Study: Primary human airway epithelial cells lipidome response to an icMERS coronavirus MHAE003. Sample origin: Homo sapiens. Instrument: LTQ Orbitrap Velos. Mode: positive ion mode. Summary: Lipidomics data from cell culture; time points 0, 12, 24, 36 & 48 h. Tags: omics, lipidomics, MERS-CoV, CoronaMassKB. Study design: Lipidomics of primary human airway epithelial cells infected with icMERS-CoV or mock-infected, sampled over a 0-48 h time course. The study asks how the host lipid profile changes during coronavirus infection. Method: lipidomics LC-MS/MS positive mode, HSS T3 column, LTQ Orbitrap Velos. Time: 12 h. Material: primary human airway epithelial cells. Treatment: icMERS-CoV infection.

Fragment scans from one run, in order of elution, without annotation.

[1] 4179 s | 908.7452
863.9202 (100), 892.0670 (75), 197.1635 (52), 823.9696 (34), 891.1826 (27), 850.9919 (24), 637.7606 (18), 609.6876 (17), 575.6712 (15), 874.1252 (15), 589.7130 (14), 890.2883 (14), 845.9882 (13), 611.7525 (10)

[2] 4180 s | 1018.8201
1001.0242 (100), 878.1542 (62), 961.1926 (23), 885.9297 (20), 1002.1716 (20), 683.9491 (15), 903.1427 (14), 968.3129 (14), 580.6904 (13), 413.6784 (12), 959.1594 (12), 530.7650 (11), 873.0840 (10), 768.0923 (10)

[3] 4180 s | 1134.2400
581.6411 (100), 553.6100 (97), 582.6441 (53), 552.6066 (53), 580.6381 (49), 554.6136 (47), 296.3311 (4), 297.3344 (3)

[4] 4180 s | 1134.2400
581.8637 (100), 553.8139 (83), 582.8354 (51), 552.8416 (48), 580.8726 (45), 554.8267 (44), 583.7362 (3)

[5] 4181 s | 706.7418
671.9158 (100), 689.9237 (31), 688.9805 (16), 653.8885 (12), 184.1248 (4), 633.0157 (4), 688.0928 (3), 674.9443 (2)

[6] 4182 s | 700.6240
683.8239 (100), 582.8445 (42), 683.1512 (19), 583.8378 (19), 581.8485 (14), 682.0923 (5), 390.4621 (4), 364.4014 (3)

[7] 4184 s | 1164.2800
582.6450 (100), 581.6416 (64), 583.6484 (62), 584.6511 (16), 580.6402 (13), 297.3346 (8), 564.6345 (7), 325.3669 (7), 326.3674 (5), 296.3292 (4), 563.6354 (4), 353.3953 (4), 565.6374 (4), 298.3383 (3)

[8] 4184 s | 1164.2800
582.8604 (100), 583.8577 (69), 581.8750 (68), 584.8502 (17), 580.8758 (17)

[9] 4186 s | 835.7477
779.9697 (100), 818.9353 (23), 776.7906 (21), 563.7643 (16), 818.2080 (15), 564.7737 (14), 536.7642 (11), 537.7175 (11), 562.7765 (10), 549.7759 (10), 723.8981 (9), 538.6393 (8), 577.7227 (7), 576.8799 (7)

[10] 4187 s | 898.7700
882.0669 (100), 601.7694 (22), 600.7635 (21), 881.0734 (19), 599.7477 (13), 551.7164 (12), 467.5304 (8), 627.8724 (7), 598.7637 (6), 602.7770 (6), 864.1255 (6), 711.9468 (5), 603.7935 (4), 184.1171 (4)

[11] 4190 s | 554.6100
297.3347 (100), 296.3313 (78), 554.6144 (74), 535.6005 (40), 536.6044 (12), 301.3294 (12), 298.3379 (12), 300.3260 (10), 283.3190 (4), 282.3155 (3), 325.3658 (3), 269.3034 (3), 268.2998 (2)

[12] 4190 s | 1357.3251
1340.5587 (100), 776.0104 (62), 1300.7405 (47), 753.8262 (46), 774.0791 (40), 1272.6619 (40), 783.8280 (37), 755.7853 (36), 1071.2980 (35), 754.8103 (35), 967.0718 (32), 581.9386 (31), 1298.3301 (30), 1015.0604 (30)
